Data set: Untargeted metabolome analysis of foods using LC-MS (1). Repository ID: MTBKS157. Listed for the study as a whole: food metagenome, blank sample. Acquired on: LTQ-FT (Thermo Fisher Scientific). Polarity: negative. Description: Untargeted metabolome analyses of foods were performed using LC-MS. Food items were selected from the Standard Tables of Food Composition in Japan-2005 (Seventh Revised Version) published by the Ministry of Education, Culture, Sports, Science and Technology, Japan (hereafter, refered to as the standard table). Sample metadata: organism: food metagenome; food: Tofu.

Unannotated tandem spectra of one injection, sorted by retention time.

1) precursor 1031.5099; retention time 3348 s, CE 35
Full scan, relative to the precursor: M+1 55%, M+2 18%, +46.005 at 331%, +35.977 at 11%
599.546, 100%
1013.509, 54%
869.498, 52%
671.289, 50%
689.565, 45%
927.497, 34%
531.495, 25%
487.453, 13%
971.625, 11%
511.402, 11%
765.491, 10%
909.624, 10%
707.682, 10%
851.514, 9%
489.451, 9%
969.584, 9%
441.518, 8%
807.559, 7%
989.607, 7%
457.244, 4%

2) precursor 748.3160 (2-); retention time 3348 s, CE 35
445.978, 100%
725.284, 63%
387.497, 56%
470.130, 36%
295.495, 24%
471.246, 18%

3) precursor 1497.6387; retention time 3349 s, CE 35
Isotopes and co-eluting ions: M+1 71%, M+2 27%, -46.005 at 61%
1478.412, 100%
1402.536, 45%
1477.526, 43%
1480.265, 34%
1401.393, 16%
1351.779, 9%

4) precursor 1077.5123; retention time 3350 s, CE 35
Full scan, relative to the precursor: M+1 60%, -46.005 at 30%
1058.776, 100%
560.469, 100%
916.462, 77%
516.207, 53%
611.525, 43%
557.511, 27%

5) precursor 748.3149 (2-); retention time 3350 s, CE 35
725.165, 100%
730.274, 77%
705.589, 57%
599.469, 34%
719.049, 14%

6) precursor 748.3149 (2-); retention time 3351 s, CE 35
725.308, 100%
704.363, 59%
1451.699, 45%
1221.683, 28%
657.512, 18%
712.492, 18%
1013.593, 15%
494.222, 15%
582.755, 14%
591.410, 14%
1241.326, 13%
514.494, 13%
689.247, 11%
607.443, 10%
663.116, 7%
730.498, 5%

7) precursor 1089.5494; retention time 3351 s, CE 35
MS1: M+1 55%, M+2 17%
1027.718, 100%
927.559, 54%
1057.394, 52%
1026.449, 51%
557.370, 37%
604.788, 33%
657.543, 29%
762.668, 28%
1011.797, 26%
1070.889, 25%
583.802, 23%
1071.637, 22%
672.598, 22%
865.442, 22%
943.014, 20%
926.302, 19%
880.187, 18%
891.851, 17%
761.402, 16%
1005.742, 14%
731.163, 14%
603.653, 12%
1069.994, 11%
584.438, 10%
1032.110, 10%
880.821, 9%
325.205, 8%
437.397, 7%

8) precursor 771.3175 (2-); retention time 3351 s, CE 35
752.174, 100%
752.777, 91%
368.986, 86%
747.816, 68%
711.850, 48%
626.299, 41%
1508.119, 39%
625.284, 28%
1180.377, 28%
579.160, 25%

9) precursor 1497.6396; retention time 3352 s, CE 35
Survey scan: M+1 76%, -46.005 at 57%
1476.063, 100%
1477.708, 96%
1476.834, 84%
1402.026, 30%
1478.817, 30%
1291.781, 28%
867.628, 28%
1465.919, 21%
966.456, 20%
1431.743, 17%
1453.501, 11%
876.587, 11%
1334.457, 10%
1445.640, 6%

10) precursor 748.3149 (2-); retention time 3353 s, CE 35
725.318, 100%
704.388, 79%
1451.992, 62%
711.834, 47%
353.287, 43%
789.394, 31%
548.597, 20%
646.771, 20%
726.446, 8%

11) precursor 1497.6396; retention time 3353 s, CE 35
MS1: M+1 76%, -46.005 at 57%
998.658, 100%
1478.347, 97%
1455.716, 81%
1454.835, 63%
1210.389, 25%
1335.416, 21%

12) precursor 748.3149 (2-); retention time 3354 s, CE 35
704.118, 100%
1451.590, 97%
702.404, 74%
725.260, 61%
705.025, 37%
1349.993, 31%
725.910, 23%
652.114, 22%
591.784, 22%
1452.564, 20%
695.307, 18%
941.661, 16%
1392.582, 14%
621.841, 13%
552.916, 13%
1073.936, 11%
656.432, 8%
493.419, 8%
731.345, 7%
677.549, 6%

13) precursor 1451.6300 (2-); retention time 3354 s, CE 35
1409.554, 100%
1263.508, 43%
1203.589, 42%
1305.394, 39%
1245.544, 36%
1391.533, 32%
893.465, 24%
1221.482, 23%
1433.449, 21%
1185.676, 20%
1091.362, 17%
935.403, 15%
1289.617, 13%
983.469, 13%
1347.433, 13%
1227.472, 11%
1041.399, 11%
1109.480, 11%
1025.333, 11%
849.517, 9%
1287.465, 9%
1408.942, 8%
897.568, 8%
1049.235, 8%
807.465, 7%
1059.514, 6%
1101.391, 6%
1023.492, 6%

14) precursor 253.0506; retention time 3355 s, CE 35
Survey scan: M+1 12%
224.105, 100%
225.126, 94%
209.096, 52%
196.243, 25%
197.047, 25%
208.078, 20%
185.018, 16%
211.070, 15%
210.171, 14%
226.033, 13%
223.042, 13%
234.994, 12%
183.133, 8%
134.878, 7%
180.096, 6%
190.861, 6%
207.162, 6%
159.929, 5%
181.019, 5%
169.034, 5%

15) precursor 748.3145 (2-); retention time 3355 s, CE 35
704.291, 100%
725.188, 92%
1451.700, 35%
1452.779, 12%
1391.548, 9%
725.898, 9%
683.313, 7%
656.567, 7%
696.199, 7%
494.224, 6%

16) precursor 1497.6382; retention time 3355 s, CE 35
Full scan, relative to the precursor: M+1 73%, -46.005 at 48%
1476.457, 100%
1477.396, 42%
1402.414, 12%
1455.506, 9%
663.855, 7%
1478.068, 4%

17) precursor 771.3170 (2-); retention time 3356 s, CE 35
739.137, 100%
727.799, 61%
735.183, 38%
315.232, 37%
501.519, 30%
473.325, 21%
726.412, 12%

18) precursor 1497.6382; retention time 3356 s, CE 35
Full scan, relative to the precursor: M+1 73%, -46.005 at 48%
1478.621, 100%
940.195, 66%
1480.359, 46%
1477.333, 38%
1307.644, 30%
1055.030, 26%
1402.546, 13%
1281.952, 10%
1401.504, 8%

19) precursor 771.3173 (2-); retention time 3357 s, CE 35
627.204, 100%
716.153, 95%
473.308, 64%
609.639, 64%
734.575, 40%
515.732, 37%
729.414, 32%

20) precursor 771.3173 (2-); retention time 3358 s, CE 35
518.368, 100%
752.134, 91%
676.493, 74%
473.450, 49%
605.361, 45%
291.170, 34%
639.263, 31%
283.340, 31%
593.355, 29%
385.362, 26%
741.424, 22%
516.558, 17%
753.380, 15%

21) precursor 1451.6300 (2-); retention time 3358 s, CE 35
1409.508, 100%
1263.449, 42%
1305.486, 36%
1245.432, 35%
1391.461, 34%
1203.514, 30%
1221.650, 25%
1185.543, 18%
983.561, 18%
1433.509, 17%
893.393, 16%
1025.372, 14%
1347.656, 14%
1289.596, 13%
935.497, 11%
1091.423, 10%
939.578, 9%
1109.536, 8%
849.462, 8%
1041.473, 7%
1059.488, 7%
1287.408, 7%
1167.478, 6%
891.218, 6%
1227.420, 6%
1067.415, 5%
897.679, 5%
1023.431, 5%

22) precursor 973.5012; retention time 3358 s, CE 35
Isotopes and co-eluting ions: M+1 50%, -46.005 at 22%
954.893, 100%
631.477, 79%
541.701, 65%
812.003, 60%
647.489, 49%
412.392, 33%
557.837, 33%
540.415, 31%
613.424, 27%
555.116, 25%
827.358, 22%
489.690, 21%
451.780, 21%
482.864, 21%
900.807, 20%
470.413, 20%
956.040, 20%
543.510, 18%
810.378, 17%
372.381, 15%
394.387, 13%
943.581, 11%
782.735, 11%
928.675, 10%
501.314, 10%
953.221, 10%
923.069, 10%
507.552, 9%

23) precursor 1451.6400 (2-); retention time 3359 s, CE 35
1409.635, 100%
1263.700, 55%
1305.518, 46%
1391.516, 43%
1245.462, 41%
1203.570, 37%
893.458, 28%
1433.537, 27%
1185.483, 22%
1221.596, 20%
935.402, 19%
1289.654, 18%
983.482, 16%
1025.497, 16%
1091.168, 15%
1347.448, 15%
939.530, 14%
1287.447, 14%
1263.040, 12%
807.574, 11%
1101.570, 11%
1041.642, 10%
1109.512, 10%
849.367, 9%
1227.515, 9%
1049.432, 8%
879.508, 7%
1127.421, 7%

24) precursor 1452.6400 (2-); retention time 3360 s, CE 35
1409.550, 100%
1263.502, 50%
1305.461, 42%
1203.510, 31%
1391.613, 30%
1245.448, 29%
1433.430, 26%
893.503, 23%
1410.592, 23%
1221.578, 21%
935.440, 20%
1185.538, 19%
1109.559, 17%
1091.322, 16%
983.473, 15%
1025.395, 15%
1289.557, 13%
939.517, 13%
807.540, 12%
1392.665, 11%
849.463, 10%
1264.507, 9%
1222.501, 9%
1227.591, 9%
1059.439, 8%
1287.581, 8%
1041.492, 8%
1246.440, 8%

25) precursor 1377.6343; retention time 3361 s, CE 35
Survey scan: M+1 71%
1171.459, 100%
1335.502, 98%
1189.596, 92%
1231.512, 54%
1359.481, 45%
1317.591, 28%
1025.496, 26%
1213.502, 24%
967.362, 23%
1009.539, 21%
877.465, 16%
1027.485, 16%
1043.636, 14%
1273.530, 14%
1153.418, 11%
863.490, 10%
1051.659, 9%
881.509, 8%
1207.516, 7%
923.475, 7%
1007.650, 7%
925.439, 6%
1033.420, 6%
1061.762, 5%
1135.630, 5%
1067.476, 5%
817.473, 5%
749.579, 4%

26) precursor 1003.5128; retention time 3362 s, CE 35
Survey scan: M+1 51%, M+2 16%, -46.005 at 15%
661.601, 100%
587.385, 91%
941.743, 80%
485.569, 75%
571.621, 69%
541.554, 67%
959.495, 52%
943.524, 48%
969.481, 43%
842.018, 41%
848.305, 38%
359.250, 33%
749.286, 31%
542.185, 30%
617.331, 25%
859.253, 25%
703.308, 24%
585.780, 22%
939.871, 21%
720.909, 21%
653.206, 17%
838.489, 16%
599.497, 13%

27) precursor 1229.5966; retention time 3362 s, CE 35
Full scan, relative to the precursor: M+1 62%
967.673, 100%
1211.469, 67%
903.524, 40%
879.541, 38%
941.469, 36%
733.510, 19%
1083.582, 14%
1067.485, 11%
885.423, 10%
751.534, 5%
457.445, 5%

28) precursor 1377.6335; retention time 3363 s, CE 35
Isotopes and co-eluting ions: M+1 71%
1189.525, 100%
1171.536, 97%
1335.563, 95%
1231.516, 54%
1359.453, 51%
1317.640, 33%
967.497, 28%
1025.558, 26%
1027.487, 20%
1213.515, 19%
1051.439, 18%
1009.431, 16%
877.515, 14%
863.509, 14%
1153.597, 14%
1043.560, 13%
881.536, 11%
1273.473, 11%
925.312, 7%
1033.428, 7%
1069.445, 6%
835.529, 6%
923.635, 6%
1207.626, 6%
871.508, 5%
1007.412, 5%
763.556, 5%
749.460, 5%

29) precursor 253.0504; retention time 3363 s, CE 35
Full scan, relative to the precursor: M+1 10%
225.084, 100%
209.127, 68%
224.082, 61%
197.027, 42%
226.144, 24%
208.033, 23%
210.121, 16%
135.017, 14%
198.013, 11%
180.073, 9%
181.127, 8%
211.146, 7%
185.091, 7%
195.202, 6%
183.055, 5%

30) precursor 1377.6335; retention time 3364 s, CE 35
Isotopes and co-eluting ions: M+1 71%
1335.566, 100%
1171.486, 98%
1189.509, 75%
1359.434, 61%
1336.559, 61%
1231.541, 60%
1172.527, 42%
1190.584, 39%
1317.509, 31%
1213.456, 25%
967.393, 24%
1360.488, 23%
1318.474, 22%
1232.627, 22%
1025.452, 21%
877.367, 20%
1153.488, 19%
1027.583, 18%
1051.438, 15%
1009.515, 15%
1043.690, 13%
1214.545, 11%
881.438, 10%
925.489, 10%
968.517, 10%
1273.379, 9%
1026.500, 9%
1052.345, 9%
